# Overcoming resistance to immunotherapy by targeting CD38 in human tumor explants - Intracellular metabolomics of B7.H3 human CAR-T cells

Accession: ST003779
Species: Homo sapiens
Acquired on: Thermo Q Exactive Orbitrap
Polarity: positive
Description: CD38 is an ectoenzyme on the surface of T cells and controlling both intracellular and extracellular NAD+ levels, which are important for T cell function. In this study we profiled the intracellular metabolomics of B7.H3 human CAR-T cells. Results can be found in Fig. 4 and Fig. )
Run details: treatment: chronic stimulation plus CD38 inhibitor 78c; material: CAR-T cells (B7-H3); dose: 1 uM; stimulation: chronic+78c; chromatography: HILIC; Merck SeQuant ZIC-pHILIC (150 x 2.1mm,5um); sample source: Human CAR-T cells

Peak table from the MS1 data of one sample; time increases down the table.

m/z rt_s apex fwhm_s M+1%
137.041 361 2.2e5 9 -
118.083 362 8.0e5 9 -
118.090 362 7.6e5 17 -
185.165 362 6.6e5 21 -
278.087 362 3.4e5 22 -
118.121 362 3.3e5 12 -
332.097 362 3.2e5 20 -
199.181 362 2.3e5 22 -
307.044 363 1.3e6 17 -
187.072 363 8.4e5 45 -
119.084 363 5.2e5 14 -
91.107 363 3.3e5 17 -
159.028 363 3.0e5 23 -
400.183 363 2.4e5 13 -
140.068 364 1.0e6 19 -
118.053 364 3.0e5 8 -
132.108 364 2.9e5 11 -
118.082 365 8.5e5 9 -
119.084 368 2.7e5 11 -
98.072 369 1.8e6 5 -
122.072 369 1.6e6 5 -
73.076 369 1.5e6 5 -
136.087 369 1.4e6 5 -
151.098 369 1.4e6 5 -
154.098 369 1.2e6 5 -
110.072 369 1.2e6 5 -
101.071 369 1.2e6 5 -
179.093 369 1.2e6 5 -
170.093 369 1.1e6 5 -
152.082 369 1.0e6 5 -
97.076 369 1.0e6 5 -
163.098 369 9.9e5 5 -
167.093 369 8.7e5 5 -
117.066 369 8.5e5 6 -
125.082 369 8.3e5 5 -
155.093 369 8.1e5 7 -
149.083 369 8.1e5 5 -
128.082 369 7.6e5 5 -
193.109 369 7.6e5 5 -
150.103 369 6.8e5 5 -
175.098 369 6.8e5 5 -
181.109 369 6.4e5 6 -
139.098 369 6.4e5 5 -
145.097 369 6.1e5 8 -
165.078 369 5.7e5 5 -
123.067 369 5.7e5 5 -
168.114 369 5.2e5 5 -
153.077 369 5.1e5 5 -
138.103 369 5.1e5 5 -
169.109 369 4.9e5 7 -
220.120 369 4.9e5 5 -
191.093 369 4.9e5 5 -
115.087 369 4.8e5 5 -
164.093 369 4.6e5 7 -
178.109 369 4.6e5 7 -
209.104 369 4.5e5 7 -
228.098 369 4.4e5 22 -
158.093 369 4.2e5 4 -
194.104 369 4.2e5 6 -
202.109 369 4.1e5 7 -
176.093 369 3.8e5 6 -
218.104 369 3.6e5 8 -
161.083 369 3.4e5 8 -
174.124 369 2.9e5 18 -
233.114 369 2.8e5 20 -
188.103 369 2.2e5 15 -
277.103 370 1.2e6 19 -
90.066 370 1.0e6 13 -
248.150 370 8.2e5 19 -
331.114 370 5.0e5 16 -
171.028 370 5.0e5 15 -
217.105 374 2.1e5 15 -
239.087 375 5.2e5 15 -
331.223 375 4.3e5 22 -
328.122 375 4.1e5 11 -
212.104 375 2.7e5 11 -
146.060 376 3.5e5 18 -
203.093 376 2.8e5 14 -
166.108 377 5.6e5 15 -
155.075 377 4.0e5 20 -
162.113 378 2.1e6 16 7
157.072 378 5.3e5 20 -
185.056 378 5.0e5 38 -
156.079 378 3.7e5 17 -
159.092 378 2.7e5 14 -
158.077 378 2.4e5 22 -
185.065 379 1.4e6 13 -
203.111 379 3.3e5 14 -
229.200 379 2.2e5 130 -
138.076 379 2.2e5 13 -
281.080 379 2.1e5 16 -
140.045 381 8.0e5 20 -
307.077 381 4.7e5 14 -
128.954 382 1.8e6 66 -
73.076 382 1.7e6 5 -
172.108 382 1.6e6 35 -
253.080 382 1.3e6 35 -
104.053 382 1.2e6 19 -
316.223 382 7.6e5 22 19
107.066 382 6.9e5 19 -
137.082 382 6.7e5 5 -
98.071 382 6.7e5 5 -
214.119 382 6.0e5 20 -
157.098 382 5.7e5 38 -
282.120 382 4.9e5 16 -
145.072 382 4.9e5 13 -
101.071 382 4.5e5 9 -
312.111 382 4.3e5 20 -
146.154 382 4.2e5 220 -
107.061 382 3.6e5 28 -
104.993 382 3.0e5 20 -
135.028 382 2.3e5 21 -
157.079 382 2.1e5 19 -
204.100 383 3.5e5 14 -
229.099 383 3.4e5 13 -
185.112 383 3.2e5 30 -
208.108 386 7.0e5 22 -
330.119 386 2.6e5 17 -
87.044 387 1.4e6 10 -
118.123 387 1.0e6 12 -
138.055 387 7.0e5 12 -
181.029 387 4.4e5 28 -
156.079 387 2.8e5 17 -
206.090 387 2.5e5 30 -
165.051 389 8.2e5 26 -
273.109 389 8.1e5 26 -
243.061 389 7.5e5 14 -
335.107 390 4.4e5 9 -
328.161 391 9.8e5 7 -
178.123 391 8.1e5 26 -
245.066 391 6.6e5 31 -
186.088 391 4.9e5 10 -
218.988 391 4.3e5 21 -
361.125 391 2.9e5 17 -
196.004 391 2.2e5 21 -
239.106 392 1.8e6 7 -
137.071 392 1.5e6 42 -
331.064 392 6.0e5 9 -
328.114 392 4.1e5 13 -
315.119 392 2.6e5 116 -
164.092 393 9.1e5 8 -
90.092 393 7.0e5 15 -
272.088 393 5.7e5 8 -
174.014 393 4.3e5 6 -
243.098 393 4.1e5 28 -
267.059 393 3.9e5 9 -
227.067 393 3.8e5 40 -
267.109 393 3.8e5 7 -
323.088 393 3.6e5 8 -
387.104 393 3.6e5 29 -
246.074 393 3.3e5 7 -
190.071 393 2.9e5 43 -
258.098 393 2.9e5 19 -
319.052 393 2.6e5 10 -
261.088 393 2.5e5 5 -
295.054 393 2.4e5 8 -
172.024 394 1.5e6 7 -
221.114 394 1.4e6 13 -
289.103 394 1.1e6 7 -
273.072 394 1.1e6 7 -
124.063 394 9.1e5 12 -
123.056 394 7.6e5 15 -
222.098 394 6.1e5 10 -
155.045 394 5.6e5 9 -
214.033 394 4.7e5 6 -
192.051 394 4.7e5 10 -
259.093 394 4.6e5 12 -
274.104 394 4.3e5 10 -
211.072 394 3.9e5 10 -
84.045 394 3.9e5 10 -
230.103 394 3.8e5 21 -
174.076 394 3.3e5 13 -
400.137 394 2.5e5 9 -
385.089 394 2.3e5 5 -
279.059 394 2.3e5 6 -
109.040 396 2.2e6 7 -
340.114 396 1.6e6 8 18
199.072 396 1.6e6 9 -
214.083 396 1.6e6 7 -
220.082 396 9.4e5 8 -
113.035 396 7.6e5 6 -
206.066 396 4.6e5 10 -
242.114 396 4.5e5 12 -
312.120 396 4.1e5 8 -
144.066 396 3.8e5 17 -
298.054 396 3.5e5 7 -
262.092 396 3.5e5 17 -
271.092 396 2.9e5 33 -
367.151 396 2.6e5 6 -
359.110 396 2.5e5 16 -
242.066 396 2.2e5 17 -
317.098 397 1.2e6 13 -
213.033 397 6.7e5 8 -
274.080 397 6.3e5 10 -
354.104 397 6.1e5 17 -
224.077 397 4.6e5 9 -
193.009 397 3.7e5 7 -
113.024 397 3.5e5 15 -
160.061 397 3.4e5 15 -
216.087 397 3.4e5 47 -
297.109 397 2.9e5 21 -
297.070 397 2.1e5 34 -
175.108 397 2.1e5 8 -
170.093 398 1.2e6 9 -
153.077 398 4.4e5 9 -
103.087 398 3.3e5 6 -
316.114 398 3.1e5 30 -
216.098 398 3.0e5 14 -
216.051 398 3.0e5 9 -
87.056 398 2.6e5 9 -
401.072 398 2.3e5 9 -
253.130 398 2.2e5 8 -
140.082 399 1.9e6 5 -
137.046 399 1.8e6 5 -
98.072 399 1.7e6 5 -
155.054 399 1.6e6 5 -
151.098 399 1.5e6 5 -
122.072 399 1.4e6 5 -
110.072 399 1.3e6 5 -
143.082 399 1.3e6 14 -
189.087 399 1.3e6 17 -
101.071 399 1.2e6 6 -
136.087 399 1.2e6 6 -
154.098 399 1.1e6 5 -
126.066 399 1.1e6 6 -
179.093 399 1.1e6 5 -
212.103 399 1.0e6 20 -
162.076 399 9.8e5 10 -
123.067 399 9.6e5 6 -
149.071 399 9.0e5 15 -
163.098 399 8.8e5 5 -
97.076 399 8.7e5 6 -
111.056 399 8.6e5 28 -
127.087 399 8.3e5 6 -
193.109 399 8.2e5 6 -
138.067 399 8.1e5 5 -
152.082 399 8.1e5 6 -
155.093 399 7.9e5 6 -
149.083 399 7.7e5 6 -
261.109 399 7.6e5 17 -
207.125 399 7.6e5 29 -
167.093 399 7.2e5 7 -
117.066 399 7.0e5 5 -
92.110 399 6.9e5 6 -
125.082 399 6.8e5 6 -
175.098 399 6.5e5 6 -
139.098 399 6.5e5 7 -
156.077 399 6.4e5 6 -
126.103 399 6.0e5 6 -
169.109 399 6.0e5 10 -
114.067 399 5.8e5 6 -
128.082 399 5.7e5 8 -
194.104 399 5.6e5 6 -
131.082 399 5.6e5 5 -
170.118 399 5.5e5 37 -
182.093 399 5.5e5 6 -
202.109 399 5.3e5 6 -
165.078 399 5.2e5 6 -
196.109 399 5.2e5 8 -
141.077 399 5.2e5 6 -
181.109 399 5.2e5 10 -
225.135 399 5.0e5 13 -
150.103 399 5.0e5 6 -
145.098 399 5.0e5 8 -
191.093 399 4.9e5 8 -
209.104 399 4.9e5 6 -
115.087 399 4.8e5 5 -
164.082 399 4.7e5 6 -
263.124 399 4.6e5 16 -
168.114 399 4.6e5 8 -
113.108 399 4.6e5 16 -
206.104 399 4.4e5 8 -
232.120 399 4.4e5 7 -
177.114 399 4.4e5 7 -
148.087 399 4.4e5 6 -
111.092 399 4.1e5 9 -
138.103 399 4.0e5 8 -
188.093 399 3.9e5 9 -
194.093 399 3.8e5 15 -
217.119 399 3.7e5 10 -
195.124 399 3.7e5 10 -
176.093 399 3.7e5 12 -
218.104 399 3.6e5 6 -
208.120 399 3.6e5 8 -
192.088 399 3.4e5 8 -
102.066 399 3.3e5 8 -
195.088 399 3.3e5 8 -
245.114 399 3.2e5 10 -
134.072 399 3.1e5 6 -
85.076 399 3.0e5 8 -
198.088 399 2.9e5 20 -
244.119 399 2.9e5 12 -
178.098 399 2.8e5 8 -
151.087 399 2.8e5 23 -
246.135 399 2.7e5 8 -
150.067 399 2.7e5 22 -
215.067 399 2.7e5 31 -
147.077 399 2.7e5 29 -
72.045 399 2.6e5 26 -
189.114 399 2.6e5 8 -
226.119 399 2.6e5 19 -
130.061 399 2.5e5 12 -
257.114 399 2.4e5 22 -
231.124 399 2.3e5 40 -
270.109 399 2.2e5 13 -
161.092 399 2.2e5 47 -
357.141 399 2.1e5 15 -
119.082 400 1.7e6 26 -
121.076 400 6.8e5 15 -
200.103 400 4.4e5 15 -
126.055 400 4.0e5 23 -
194.066 400 2.9e5 13 -
154.050 401 1.6e6 13 -
391.088 401 8.4e5 12 -
204.135 401 6.5e5 19 -
467.182 401 2.6e5 10 -
298.104 401 2.1e5 21 -
296.098 403 2.7e5 10 -
104.107 404 1.4e6 43 -
167.111 404 3.9e5 13 -
140.048 404 2.7e5 9 -
236.150 404 2.3e5 17 -
296.088 404 2.2e5 16 -
121.040 405 1.3e6 11 -
134.081 405 4.0e5 25 -
177.087 405 3.8e5 15 -
205.119 405 2.4e5 12 -
224.114 405 2.2e5 14 -
295.115 406 6.3e5 15 -
129.066 406 4.7e5 25 -
200.053 406 4.3e5 12 -
205.105 407 1.9e6 14 -
145.072 407 9.5e5 14 -
133.072 407 7.3e5 14 -
201.051 407 6.0e5 13 -
174.040 407 5.0e5 21 -
258.061 407 2.7e5 16 -
184.072 408 3.8e5 16 -
228.098 410 1.0e6 15 -
169.098 410 2.3e5 33 -
148.097 411 1.1e6 15 -
284.134 411 5.5e5 12 -
186.124 411 3.2e5 19 -
186.161 412 1.0e6 84 -
146.045 412 7.3e5 14 -
180.077 412 3.3e5 16 -
238.083 412 2.4e5 21 -
295.054 412 2.2e5 13 -
214.071 413 1.9e6 22 9
203.139 413 9.1e5 16 -
261.121 413 5.9e5 37 -
188.056 413 4.7e5 15 -
386.120 413 4.5e5 36 -
166.098 414 2.1e6 38 10
353.120 414 6.1e5 27 -
375.103 414 2.6e5 19 -
196.061 415 3.5e5 32 -
261.145 417 5.1e5 14 -
233.066 417 2.3e5 30 -
195.038 418 7.8e5 14 -
171.040 418 4.7e5 13 -
129.103 419 1.1e6 15 -
190.051 419 4.1e5 111 -
179.043 419 3.8e5 14 -
183.124 419 3.1e5 19 -
240.110 419 2.5e5 19 -
158.059 419 2.2e5 12 -
173.056 420 1.6e6 16 -
130.087 420 6.7e5 20 -
296.149 420 4.5e5 12 -
307.114 420 2.2e5 22 -
332.079 420 2.1e5 20 -
290.135 421 4.9e5 10 -
356.218 421 2.8e5 15 -
229.119 421 2.3e5 21 -
294.082 421 2.2e5 22 -
212.085 422 2.8e5 18 -
124.095 422 2.5e5 7 -
205.082 424 4.3e5 14 -
362.232 424 3.1e5 12 -
260.124 424 2.4e5 28 -
157.068 424 2.3e5 12 -
123.097 425 1.5e6 13 -
187.108 425 8.5e5 29 -
112.112 425 4.0e5 127 -
214.099 425 3.1e5 26 -
165.127 425 2.6e5 12 -
113.071 426 1.9e6 17 -
282.084 426 8.4e5 15 -
292.114 426 7.8e5 13 -
212.085 426 2.8e5 68 -
236.116 426 2.2e5 14 -
168.069 427 1.4e6 62 9
194.085 427 1.3e6 126 -
76.088 427 3.9e5 9 -
297.120 427 3.6e5 19 -
205.065 427 2.9e5 21 -
347.047 427 2.3e5 16 -
199.072 428 5.9e5 13 -
300.159 428 2.4e5 12 -
